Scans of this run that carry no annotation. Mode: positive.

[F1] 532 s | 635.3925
{"ions": [[284.1510, 999], [306.1475, 257], [309.1844, 252], [311.1380, 649], [322.1183, 318], [325.1320, 387], [327.1635, 703], [333.1307, 382], [350.1555, 789], [351.1638, 424]]}

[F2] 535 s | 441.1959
{"ions": [[98.0581, 143], [120.0803, 154], [266.1010, 112], [283.1534, 89], [335.1383, 67], [345.1102, 102], [409.1561, 91], [424.2097, 111], [439.1826, 110], [441.1972, 999]]}

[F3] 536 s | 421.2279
{"ions": [[96.0468, 110], [103.0555, 98], [121.0670, 137], [136.0565, 156], [291.1385, 131], [387.1396, 110], [401.1470, 92], [406.1736, 140], [419.1953, 193], [421.2249, 999]]}

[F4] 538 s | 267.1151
{"ions": [[91.0520, 762], [102.0390, 881], [103.0946, 711], [110.0997, 999], [112.0723, 745], [113.0208, 711], [118.0850, 745], [119.9891, 796], [251.1597, 677], [265.1467, 745]]}

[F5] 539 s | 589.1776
{"ions": [[299.0399, 188], [314.1073, 131], [317.0621, 535], [340.0783, 161], [344.0973, 170], [345.0572, 999], [346.0648, 285], [543.1791, 208], [586.3268, 135], [587.2037, 114]]}

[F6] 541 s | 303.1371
{"ions": [[91.0538, 112], [107.0522, 630], [261.1220, 468], [262.1237, 124], [264.1046, 95], [275.1457, 104], [285.1467, 112], [286.1155, 71], [287.1117, 82], [303.1379, 999]]}

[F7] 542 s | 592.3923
{"ions": [[98.0946, 39], [130.0673, 88], [318.0682, 45], [346.0838, 32], [347.1093, 42], [350.1411, 440], [351.1353, 73], [590.2477, 32], [590.3712, 27], [592.3902, 999]]}

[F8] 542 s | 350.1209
{"ions": [[136.0573, 268], [272.0967, 153], [289.1166, 137], [303.1313, 148], [304.1311, 189], [314.1987, 288], [330.1797, 165], [332.2101, 296], [333.1997, 151], [348.2021, 999]]}

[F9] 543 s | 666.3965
{"ions": [[318.1384, 221], [325.1116, 132], [347.1120, 999], [348.1399, 135], [349.1296, 151], [350.1413, 519], [363.0874, 148], [649.3605, 271], [650.3668, 158], [666.4032, 418]]}

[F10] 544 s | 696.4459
{"ions": [[309.1908, 50], [353.2231, 47], [377.1523, 38], [397.2437, 58], [441.2743, 61], [635.3979, 40], [679.4183, 789], [680.4169, 318], [681.4256, 58], [696.4437, 999]]}

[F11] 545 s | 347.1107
{"ions": [[136.0708, 16], [287.0952, 19], [301.0758, 26], [317.0710, 29], [318.1274, 25], [329.1001, 39], [330.1918, 42], [331.1522, 17], [332.1063, 18], [347.1101, 999]]}

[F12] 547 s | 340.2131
{"ions": [[105.0667, 577], [111.0687, 512], [130.0668, 528], [270.1195, 520], [293.0876, 804], [299.0928, 617], [306.2140, 568], [320.1322, 528], [321.1222, 999], [338.1285, 999]]}

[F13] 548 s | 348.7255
{"ions": [[289.1069, 115], [301.1512, 236], [303.1656, 110], [314.1939, 259], [329.1271, 160], [330.1301, 130], [331.2107, 158], [332.2063, 284], [333.1535, 200], [347.1139, 999]]}

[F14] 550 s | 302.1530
{"ions": [[104.0483, 45], [114.0434, 61], [130.0678, 175], [132.0464, 135], [256.1389, 155], [274.1639, 83], [284.1406, 999], [285.1378, 168], [287.0868, 50], [302.1490, 315]]}

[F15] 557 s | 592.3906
{"ions": [[98.0919, 51], [280.0808, 62], [284.1471, 81], [292.1782, 51], [295.0987, 207], [306.1187, 127], [307.1326, 71], [312.1229, 192], [431.1567, 53], [592.3882, 999]]}

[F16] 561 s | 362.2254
{"ions": [[105.0385, 288], [130.0686, 401], [260.1322, 218], [261.1323, 463], [262.1331, 213], [284.1416, 999], [289.1427, 396], [345.1842, 248], [346.1708, 240], [360.2304, 769]]}

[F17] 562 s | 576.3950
{"ions": [[98.0935, 60], [284.1367, 30], [291.2425, 22], [292.1772, 123], [293.1763, 31], [380.2843, 20], [412.3245, 31], [414.3416, 54], [574.3798, 354], [576.3970, 999]]}

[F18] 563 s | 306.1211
{"ions": [[103.0450, 462], [110.0823, 292], [146.1039, 304], [271.1693, 321], [274.1010, 368], [287.0970, 619], [288.1010, 818], [288.2155, 590], [289.1897, 280], [304.1324, 999]]}

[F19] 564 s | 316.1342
{"ions": [[105.0397, 240], [110.0589, 360], [130.0695, 418], [272.1381, 384], [282.1046, 269], [283.1270, 408], [297.1150, 591], [298.1440, 999], [299.0782, 399], [314.1916, 418]]}

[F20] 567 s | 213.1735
{"ions": [[98.0599, 160], [100.0772, 370], [110.0621, 81], [112.0733, 108], [113.0412, 171], [114.0929, 697], [115.0909, 124], [140.1448, 999], [141.1445, 116], [168.1329, 78]]}

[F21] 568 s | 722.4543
{"ions": [[315.1293, 10], [414.3375, 14], [440.1700, 12], [441.1986, 13], [442.1859, 14], [509.2706, 14], [527.2597, 15], [576.4016, 17], [720.4382, 196], [722.4547, 999]]}

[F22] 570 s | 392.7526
{"ions": [[110.0732, 168], [120.0449, 999], [133.0882, 281], [149.0217, 248], [263.0704, 242], [279.0780, 453], [331.0962, 472], [375.1612, 343], [376.1664, 301], [391.1353, 263]]}

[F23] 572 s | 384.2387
{"ions": [[123.0776, 463], [287.2029, 436], [335.1223, 496], [337.1524, 711], [338.1656, 422], [339.1458, 422], [365.1257, 456], [366.1689, 536], [367.1078, 999], [382.2299, 610]]}

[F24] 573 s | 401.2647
{"ions": [[113.0619, 266], [133.0945, 999], [272.1403, 919], [283.1673, 414], [309.1926, 272], [321.1346, 223], [365.0800, 238], [381.1751, 247], [386.0988, 241], [399.1534, 285]]}

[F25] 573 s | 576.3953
{"ions": [[98.0950, 46], [380.2987, 13], [396.3229, 12], [412.3245, 10], [414.3389, 21], [415.3415, 7], [544.3583, 10], [558.3777, 7], [574.3807, 326], [576.3964, 999]]}

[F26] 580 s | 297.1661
{"ions": [[119.0657, 13], [128.0656, 15], [129.0631, 15], [182.0950, 21], [266.1942, 13], [279.1498, 162], [280.1439, 23], [281.1144, 25], [295.2481, 17], [297.1618, 999]]}

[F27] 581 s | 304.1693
{"ions": [[98.0633, 48], [103.0527, 49], [118.0603, 46], [130.0610, 56], [134.0985, 108], [276.1714, 999], [277.1750, 208], [288.1220, 102], [302.0935, 61], [302.1947, 76]]}

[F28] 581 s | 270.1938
{"ions": [[95.0094, 90], [97.0277, 42], [111.0458, 45], [130.0666, 50], [181.0806, 55], [253.0963, 151], [254.0787, 81], [255.1589, 49], [268.0983, 99], [270.1965, 999]]}

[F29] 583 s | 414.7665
{"ions": [[133.0833, 242], [291.0427, 202], [294.0897, 175], [303.1182, 172], [309.1985, 195], [328.0859, 172], [397.2354, 182], [412.1930, 285], [412.3126, 999], [413.1781, 275]]}

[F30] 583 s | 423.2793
{"ions": [[99.0433, 329], [109.0578, 295], [133.0896, 829], [317.1328, 284], [327.1939, 477], [353.2176, 325], [371.2315, 299], [386.1550, 405], [403.1828, 280], [421.2248, 999]]}

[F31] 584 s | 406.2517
{"ions": [[98.0607, 389], [117.0690, 383], [273.1337, 633], [310.0910, 459], [318.1205, 418], [330.1327, 383], [360.1230, 552], [376.1429, 413], [404.1870, 528], [406.2483, 999]]}

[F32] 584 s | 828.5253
{"ions": [[355.2611, 99], [475.1555, 107], [480.9715, 123], [559.2526, 107], [593.3735, 111], [619.1040, 105], [811.4934, 251], [812.5082, 243], [813.5198, 170], [828.5302, 999]]}

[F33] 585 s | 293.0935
{"ions": [[119.0343, 74], [136.0671, 77], [247.0880, 18], [263.1251, 20], [274.0645, 23], [275.0846, 170], [276.0897, 59], [277.0677, 22], [291.2450, 27], [293.0959, 999]]}

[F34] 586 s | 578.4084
{"ions": [[98.0934, 29], [292.1871, 24], [414.3401, 30], [576.3952, 999], [578.4097, 420]]}

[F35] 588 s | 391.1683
{"ions": [[258.1197, 714], [260.1230, 714], [308.1479, 520], [360.1038, 602], [373.1987, 550], [374.2318, 836], [375.1527, 734], [376.1824, 612], [378.1851, 622], [389.2069, 999]]}

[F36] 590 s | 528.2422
{"ions": [[130.0678, 944], [131.0699, 74], [132.0823, 39], [172.0896, 88], [198.0768, 29], [216.0822, 32], [243.0893, 151], [244.0937, 33], [286.1557, 999], [287.1613, 160]]}

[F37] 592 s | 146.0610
{"ions": [[89.0312, 36], [90.0379, 40], [91.0520, 830], [92.0588, 53], [95.1147, 20], [115.0152, 52], [117.0573, 274], [118.0666, 999], [119.0735, 118]]}

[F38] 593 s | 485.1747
{"ions": [[103.0499, 872], [118.0646, 377], [145.0766, 503], [172.0938, 645], [243.0886, 999], [244.0845, 365], [286.1360, 362], [467.1927, 462], [470.1989, 429], [483.2546, 525]]}

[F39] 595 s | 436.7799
{"ions": [[275.1227, 178], [287.0919, 183], [290.1390, 178], [306.1540, 204], [319.0670, 207], [327.2240, 183], [383.2475, 209], [420.1692, 220], [421.1754, 264], [435.2237, 999]]}

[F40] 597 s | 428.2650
{"ions": [[98.0974, 734], [296.1473, 851], [300.1324, 781], [329.1374, 656], [377.1024, 648], [394.2602, 710], [395.1599, 757], [408.1506, 843], [410.2648, 710], [426.2881, 999]]}

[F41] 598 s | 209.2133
{"ions": [[91.0456, 128], [98.0546, 463], [100.1171, 139], [108.0293, 70], [114.0869, 94], [115.0582, 206], [127.1219, 999], [128.1186, 113], [149.0959, 63], [166.1280, 61]]}

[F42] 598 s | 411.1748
{"ions": [[98.0929, 41], [295.1216, 46], [301.1662, 92], [315.1746, 50], [331.1589, 44], [380.1267, 44], [380.2951, 36], [381.1342, 184], [409.2161, 44], [411.1750, 999]]}

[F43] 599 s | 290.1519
{"ions": [[91.0432, 539], [99.0882, 999], [105.0388, 785], [117.0583, 642], [118.0699, 908], [127.0751, 428], [130.0730, 597], [141.0738, 500], [271.1375, 908], [290.1491, 493]]}

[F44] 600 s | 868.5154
{"ions": [[265.3024, 678], [300.0801, 749], [305.1701, 678], [354.1691, 660], [386.3265, 856], [398.1195, 767], [401.1816, 696], [503.1349, 803], [586.2452, 696], [855.5618, 999]]}

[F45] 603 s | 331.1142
{"ions": [[97.0662, 113], [282.1248, 88], [285.0992, 114], [290.1425, 73], [298.1311, 88], [301.1708, 73], [312.1258, 82], [313.1618, 90], [329.1438, 103], [331.1157, 999]]}

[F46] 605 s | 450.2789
{"ions": [[107.0743, 792], [123.0682, 538], [133.0918, 724], [318.1394, 724], [367.1423, 613], [388.1369, 551], [431.2189, 606], [435.1566, 744], [448.2323, 634], [448.3362, 999]]}

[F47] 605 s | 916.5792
{"ions": [[298.0623, 637], [309.1231, 624], [360.1076, 587], [399.0377, 749], [407.0448, 599], [441.2750, 549], [477.2276, 599], [484.0637, 999], [559.0964, 774], [763.0312, 699]]}

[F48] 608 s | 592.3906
{"ions": [[98.0949, 52], [332.1544, 44], [347.0746, 41], [349.1222, 21], [350.1477, 100], [428.3357, 23], [547.2094, 23], [577.2272, 22], [590.4058, 214], [592.3925, 999]]}

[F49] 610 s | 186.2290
{"ions": [[92.0461, 163], [112.1336, 159], [113.0686, 50], [115.0455, 88], [116.0655, 209], [124.9597, 117], [128.1466, 506], [130.0715, 142], [130.1619, 999]]}

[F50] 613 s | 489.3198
{"ions": [[133.0830, 999], [309.2035, 952], [357.1436, 408], [358.1301, 370], [397.2593, 356], [409.2232, 356], [425.1556, 375], [441.2846, 417], [470.2698, 427], [487.1902, 403]]}

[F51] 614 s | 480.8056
{"ions": [[89.0589, 506], [133.0835, 999], [278.1034, 457], [308.1331, 530], [321.1766, 451], [412.2024, 506], [427.2364, 439], [463.1923, 597], [478.2832, 725], [479.1911, 939]]}

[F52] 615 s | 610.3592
{"ions": [[326.1632, 396], [352.1628, 424], [383.1017, 410], [384.1251, 353], [387.1957, 353], [546.3791, 999], [574.3547, 782], [575.3747, 758], [592.2068, 386], [608.3467, 801]]}

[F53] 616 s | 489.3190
{"ions": [[98.0994, 406], [133.0817, 813], [265.1736, 507], [283.1684, 425], [309.1834, 999], [320.1242, 459], [351.1852, 397], [371.2119, 469], [440.2279, 483], [487.2334, 521]]}

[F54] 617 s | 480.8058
{"ions": [[89.0547, 644], [133.0871, 599], [263.0851, 518], [287.1500, 540], [289.1814, 599], [291.1029, 592], [394.1724, 599], [465.1971, 548], [478.1782, 925], [479.2264, 999]]}

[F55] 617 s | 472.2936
{"ions": [[103.0445, 676], [113.0284, 383], [120.0744, 640], [304.1259, 460], [306.1342, 371], [311.0652, 413], [438.1402, 497], [455.1609, 395], [456.1776, 568], [470.2312, 999]]}

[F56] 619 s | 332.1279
{"ions": [[91.0494, 314], [130.0643, 892], [158.0599, 426], [271.1480, 332], [289.1075, 426], [304.1556, 273], [315.1845, 318], [316.1487, 305], [317.1602, 999], [330.1684, 493]]}

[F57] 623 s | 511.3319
{"ions": [[89.0551, 655], [133.0958, 667], [309.1962, 999], [327.2018, 419], [353.2093, 622], [397.2391, 572], [485.3052, 639], [491.1566, 419], [496.1700, 444], [509.2353, 970]]}

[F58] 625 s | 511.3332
{"ions": [[89.0569, 514], [133.0903, 985], [288.1655, 462], [309.1890, 999], [316.1667, 733], [327.1876, 453], [353.2200, 523], [362.1120, 392], [485.2939, 392], [509.2496, 448]]}

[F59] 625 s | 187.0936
{"ions": [[91.0505, 627], [103.0527, 406], [105.0502, 409], [107.0556, 295], [115.0517, 314], [117.0667, 335], [118.0483, 390], [119.0506, 633], [120.0429, 999], [133.0654, 317]]}

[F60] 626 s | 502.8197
{"ions": [[133.0871, 700], [307.0943, 463], [316.1655, 670], [341.1375, 475], [353.2232, 469], [355.2096, 505], [473.1536, 445], [485.2943, 542], [500.2641, 457], [501.2402, 999]]}

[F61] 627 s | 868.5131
{"ions": [[343.1564, 644], [406.1898, 999], [414.1654, 578], [451.1283, 591], [558.1151, 605], [660.1805, 657], [783.1737, 684], [786.9788, 762], [832.2574, 565], [834.3078, 696]]}

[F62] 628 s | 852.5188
{"ions": [[320.1333, 29], [398.3503, 36], [500.2471, 28], [680.5094, 29], [706.4646, 23], [707.5107, 28], [789.9818, 23], [793.7113, 30], [848.9664, 42], [852.5161, 999]]}

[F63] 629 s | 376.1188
{"ions": [[130.0733, 116], [302.0825, 78], [305.1383, 76], [332.1139, 86], [333.1017, 90], [341.1055, 84], [342.1537, 79], [360.1994, 97], [374.2045, 442], [376.1220, 999]]}

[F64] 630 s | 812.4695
{"ions": [[136.1120, 75], [316.1187, 65], [333.1952, 58], [350.1197, 60], [440.1595, 100], [445.2662, 67], [508.1903, 67], [596.1860, 65], [781.3354, 58], [812.4598, 999]]}

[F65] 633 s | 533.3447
{"ions": [[133.0889, 999], [273.0952, 245], [309.1876, 720], [316.1662, 292], [353.2159, 800], [397.2577, 323], [441.2738, 393], [517.2831, 433], [529.3170, 261], [531.2997, 316]]}

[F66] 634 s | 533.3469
{"ions": [[133.0853, 137], [298.1543, 395], [299.1588, 124], [309.1943, 157], [316.1651, 999], [317.1709, 161], [353.2192, 116], [397.2480, 160], [419.1303, 116], [531.1815, 175]]}

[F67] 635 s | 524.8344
{"ions": [[105.0749, 624], [133.0882, 664], [298.1490, 999], [309.1372, 718], [316.1678, 851], [352.0800, 617], [353.2184, 726], [459.3091, 648], [522.3093, 718], [523.2692, 976]]}

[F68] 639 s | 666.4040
{"ions": [[316.1726, 6], [338.1518, 7], [365.1534, 6], [366.1466, 9], [368.1524, 5], [372.0959, 5], [486.3471, 15], [504.3502, 22], [505.3553, 7], [666.4073, 999]]}

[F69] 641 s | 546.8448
{"ions": [[130.0640, 709], [273.0990, 287], [291.1288, 231], [300.1714, 999], [353.2208, 290], [502.1860, 274], [528.2556, 390], [529.3080, 263], [544.2104, 300], [545.2202, 383]]}

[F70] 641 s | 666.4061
{"ions": [[130.0736, 23], [300.1654, 31], [301.1698, 17], [338.1532, 87], [348.1377, 55], [366.1451, 115], [367.1589, 51], [504.3488, 23], [664.3533, 24], [666.4074, 999]]}

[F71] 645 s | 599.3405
{"ions": [[130.0667, 312], [131.0763, 50], [277.1121, 39], [300.1700, 999], [301.1691, 230], [315.1683, 55], [332.1472, 39], [343.1563, 62], [597.2222, 74], [597.3933, 59]]}

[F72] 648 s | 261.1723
{"ions": [[84.9834, 148], [91.0496, 248], [97.0734, 288], [99.0478, 208], [103.0573, 583], [105.0773, 160], [113.0436, 360], [120.0822, 999], [135.0663, 200], [259.1166, 532]]}

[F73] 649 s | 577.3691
{"ions": [[133.0903, 729], [309.1951, 471], [327.1995, 463], [353.2260, 658], [371.2335, 351], [380.3228, 449], [381.3277, 354], [397.2579, 457], [441.2726, 325], [560.3941, 999]]}

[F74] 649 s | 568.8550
{"ions": [[300.1636, 999], [303.1823, 861], [309.1952, 916], [324.1235, 678], [353.2324, 870], [397.2419, 696], [549.1961, 687], [550.2874, 687], [567.2114, 944], [567.3133, 678]]}

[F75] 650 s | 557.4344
{"ions": [[98.0948, 999], [109.1013, 27], [126.1285, 88], [133.1005, 29], [157.1034, 26], [159.1218, 20], [366.3202, 32], [380.3341, 106], [398.3457, 203], [544.3713, 36]]}

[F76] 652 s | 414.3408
{"ions": [[98.0944, 105], [99.0987, 6], [126.1304, 10], [382.3146, 31], [383.3153, 9], [412.3214, 7], [414.3420, 999]]}

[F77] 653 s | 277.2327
{"ions": [[96.0444, 73], [103.0599, 83], [115.0547, 84], [116.0513, 88], [119.0876, 93], [129.0576, 119], [141.0743, 61], [275.0482, 60], [275.1450, 84], [277.2309, 999]]}

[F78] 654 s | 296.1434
{"ions": [[103.0519, 105], [116.0579, 86], [130.0649, 162], [260.1374, 98], [266.1376, 245], [267.1119, 142], [279.1043, 999], [280.1122, 127], [290.1528, 77], [294.1175, 544]]}

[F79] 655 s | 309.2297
{"ions": [[103.0537, 481], [121.0755, 424], [264.1193, 361], [265.1317, 434], [275.1895, 340], [285.1360, 497], [290.2184, 999], [291.2222, 591], [292.1229, 350], [299.1500, 361]]}

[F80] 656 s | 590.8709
{"ions": [[130.0738, 515], [283.1712, 503], [290.1759, 427], [291.2549, 999], [293.1332, 786], [294.1273, 641], [300.1775, 866], [309.1968, 446], [424.2341, 427], [589.3043, 694]]}

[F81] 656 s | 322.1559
{"ions": [[97.0592, 428], [265.1021, 492], [268.0864, 385], [277.1109, 364], [293.1088, 378], [303.1872, 428], [304.1767, 956], [306.1823, 392], [320.1738, 521], [322.1517, 999]]}

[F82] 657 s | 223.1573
{"ions": [[91.0503, 999], [96.0854, 269], [98.0942, 269], [105.0624, 230], [105.1066, 269], [111.0499, 577], [113.0779, 269], [117.0691, 275], [138.1354, 295], [184.0686, 269]]}

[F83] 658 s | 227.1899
{"ions": [[86.0910, 88], [97.0699, 60], [98.0946, 476], [112.1048, 83], [113.0359, 222], [114.0946, 999], [115.0979, 102], [154.1667, 234], [155.1745, 59], [199.1813, 95]]}

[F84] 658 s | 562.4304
{"ions": [[98.0946, 112], [398.3462, 88], [399.3485, 32], [560.4020, 999]]}

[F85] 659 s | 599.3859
{"ions": [[130.0666, 270], [131.0615, 50], [298.1345, 46], [300.1729, 999], [301.1770, 213], [344.1011, 25], [372.0871, 29], [373.1268, 25], [542.2771, 50], [582.2306, 33]]}

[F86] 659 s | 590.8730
{"ions": [[259.1244, 447], [281.1028, 721], [291.2408, 873], [292.1755, 547], [293.1325, 442], [298.1269, 615], [358.1632, 489], [365.2312, 999], [575.3431, 563], [589.2577, 742]]}

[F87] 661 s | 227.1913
{"ions": [[86.0934, 119], [97.0614, 124], [98.0933, 534], [110.0958, 103], [113.0361, 205], [114.0919, 999], [115.0910, 82], [154.1638, 257], [182.1591, 84], [199.1854, 77]]}

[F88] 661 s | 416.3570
{"ions": [[98.0948, 89], [99.1025, 6], [382.3105, 10], [398.3427, 6], [414.3411, 264], [416.3573, 999]]}

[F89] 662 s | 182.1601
{"ions": [[94.0641, 830], [96.0017, 338], [97.9671, 314], [103.0525, 999], [107.0346, 338], [109.0622, 370], [112.0366, 298], [115.0575, 346], [122.0740, 491], [128.0975, 330]]}

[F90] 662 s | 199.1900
{"ions": [[91.0494, 752], [95.0530, 486], [100.0708, 575], [107.0697, 354], [112.0446, 424], [115.0574, 752], [121.0641, 999], [128.0469, 451], [132.0823, 530], [180.1244, 424]]}

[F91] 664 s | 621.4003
{"ions": [[133.0877, 518], [268.1230, 372], [273.1182, 338], [309.1893, 999], [327.2086, 338], [353.2167, 875], [397.2520, 608], [483.3010, 353], [618.4205, 409], [619.3793, 920]]}

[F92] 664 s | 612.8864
{"ions": [[273.1008, 702], [314.0932, 289], [326.1645, 322], [347.1309, 318], [441.2586, 300], [449.3241, 296], [493.2310, 344], [598.2668, 377], [610.3158, 285], [611.2871, 999]]}

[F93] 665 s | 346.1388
{"ions": [[116.0515, 254], [120.0395, 41], [125.0725, 122], [254.1024, 45], [269.0940, 43], [296.1150, 55], [301.1618, 43], [314.1153, 999], [315.1211, 351], [328.1495, 41]]}

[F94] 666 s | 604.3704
{"ions": [[254.0681, 291], [273.1056, 999], [294.1084, 223], [333.1497, 247], [334.1414, 278], [343.1342, 235], [346.1337, 210], [397.1371, 263], [405.2132, 226], [602.3768, 291]]}

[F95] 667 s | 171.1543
{"ions": [[89.0717, 999], [95.0570, 139], [102.0536, 257], [114.0941, 201]]}

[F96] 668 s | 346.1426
{"ions": [[116.0508, 129], [125.0706, 98], [146.0291, 160], [283.1024, 66], [298.1501, 83], [314.1178, 999], [315.1144, 152], [316.1045, 78], [328.1265, 117], [344.1601, 130]]}

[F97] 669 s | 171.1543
{"ions": [[89.0670, 999], [89.4368, 47], [102.0447, 415]]}

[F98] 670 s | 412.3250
{"ions": [[98.0949, 108], [99.0996, 6], [126.1303, 6], [133.1039, 6], [353.2661, 5], [380.2971, 16], [381.3012, 6], [396.2965, 9], [397.3064, 8], [412.3261, 999]]}

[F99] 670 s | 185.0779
{"ions": [[103.0557, 999], [109.0987, 153], [112.0221, 127], [113.0425, 880], [114.0439, 255], [115.0485, 174], [130.0616, 243], [140.0493, 658], [169.0533, 139], [185.0787, 159]]}

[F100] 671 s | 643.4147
{"ions": [[265.1610, 999], [273.0992, 338], [283.1764, 446], [287.1803, 375], [309.1931, 617], [353.2226, 939], [355.1973, 334], [412.3222, 658], [628.3026, 338], [641.2683, 357]]}

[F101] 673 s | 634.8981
{"ions": [[273.1028, 823], [343.0843, 594], [408.1631, 522], [412.3222, 920], [446.1691, 470], [471.1037, 490], [489.1285, 476], [615.2194, 522], [632.3321, 731], [633.2695, 999]]}

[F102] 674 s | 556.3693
{"ions": [[275.1046, 23], [324.0554, 24], [376.3057, 35], [380.3231, 41], [394.3171, 49], [404.1295, 25], [512.2303, 23], [541.3145, 24], [554.3286, 51], [556.3669, 999]]}

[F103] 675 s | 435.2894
{"ions": [[91.0461, 8], [106.0259, 52], [123.0566, 148], [124.0572, 8], [289.1525, 6], [300.1225, 9], [416.1514, 7], [433.2169, 11], [433.7227, 6], [435.2907, 999]]}

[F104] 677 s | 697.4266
{"ions": [[111.0959, 31], [338.1166, 41], [357.1336, 32], [385.2297, 39], [429.1542, 51], [475.1837, 41], [535.3621, 44], [695.2769, 39], [695.3901, 37], [697.4237, 999]]}

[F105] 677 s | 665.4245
{"ions": [[274.1817, 647], [298.1262, 999], [309.1869, 698], [310.1772, 581], [327.2019, 810], [369.2087, 731], [407.2348, 568], [424.1461, 568], [437.1781, 581], [632.3812, 575]]}

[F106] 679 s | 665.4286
{"ions": [[292.0620, 731], [295.1111, 664], [327.1749, 858], [346.1225, 716], [355.1373, 723], [362.1712, 708], [379.2203, 656], [397.2357, 999], [441.2866, 850], [663.2659, 999]]}

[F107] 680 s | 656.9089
{"ions": [[261.1542, 734], [284.1315, 726], [295.1043, 666], [329.1607, 802], [336.0803, 999], [364.1196, 828], [397.2087, 879], [415.1201, 666], [468.1649, 862], [654.3204, 879]]}

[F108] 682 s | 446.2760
{"ions": [[136.0683, 224], [314.1557, 229], [326.1410, 199], [344.1295, 209], [365.2398, 204], [384.2094, 311], [426.2550, 234], [427.2632, 296], [430.2169, 262], [444.2675, 999]]}

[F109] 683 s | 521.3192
{"ions": [[103.0487, 81], [105.0735, 113], [106.0906, 32], [113.0303, 42], [114.0427, 44], [120.0855, 274], [208.2602, 33], [261.1605, 999], [262.1608, 153], [519.2468, 89]]}

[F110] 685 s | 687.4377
{"ions": [[265.1627, 824], [303.1241, 691], [310.1723, 657], [314.1587, 691], [373.1646, 633], [374.1758, 666], [402.1896, 699], [414.3505, 999], [469.2076, 724], [678.9377, 657]]}

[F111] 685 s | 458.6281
{"ions": [[97.0591, 595], [105.0671, 615], [109.0603, 582], [261.1633, 536], [288.1265, 503], [349.1394, 608], [442.2384, 543], [443.2291, 701], [456.1205, 556], [456.3114, 999]]}

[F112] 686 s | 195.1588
{"ions": [[93.0566, 333], [94.0562, 560], [103.0606, 763], [107.0629, 999], [108.0838, 357], [109.0581, 788], [122.0836, 479], [123.0907, 763], [125.0959, 341], [169.1664, 414]]}

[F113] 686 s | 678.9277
{"ions": [[304.1617, 570], [373.1580, 696], [412.3275, 492], [414.3467, 711], [427.2045, 481], [643.2474, 403], [676.2955, 654], [676.4357, 999], [677.2910, 570], [677.4267, 659]]}

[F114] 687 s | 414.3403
{"ions": [[98.0948, 115], [99.0991, 8], [126.1264, 6], [382.3141, 15], [396.3271, 10], [412.3240, 281], [414.3416, 999]]}

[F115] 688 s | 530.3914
{"ions": [[98.0952, 47], [261.1536, 35], [340.1783, 36], [375.1519, 37], [380.3302, 32], [398.3372, 57], [512.2764, 47], [515.1973, 61], [528.2940, 40], [530.3844, 999]]}

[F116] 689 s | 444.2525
{"ions": [[105.0690, 756], [261.1650, 628], [285.1257, 481], [333.2023, 458], [361.0842, 660], [361.2282, 586], [425.2195, 532], [426.1946, 999], [442.1670, 646], [442.3330, 930]]}

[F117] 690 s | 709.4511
{"ions": [[133.0885, 206], [328.1385, 165], [340.1422, 163], [365.1243, 157], [371.2387, 161], [375.2122, 167], [414.3356, 214], [449.1204, 228], [706.4399, 928], [707.4650, 999]]}

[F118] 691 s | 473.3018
{"ions": [[120.0816, 261], [261.1616, 999], [262.1808, 152], [289.1238, 111], [300.1483, 109], [329.1269, 136], [413.1708, 124], [455.1594, 113], [471.2105, 273], [471.3399, 171]]}

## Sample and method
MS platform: micrOTOF-Q II
Preparation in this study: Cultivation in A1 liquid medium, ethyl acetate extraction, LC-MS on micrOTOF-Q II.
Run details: medium: A1 liquid medium; extract: ethyl acetate; run type: medium control; material: culture extract
Project: Dataset Creation from GNPS Molcular Networking - LOTE03
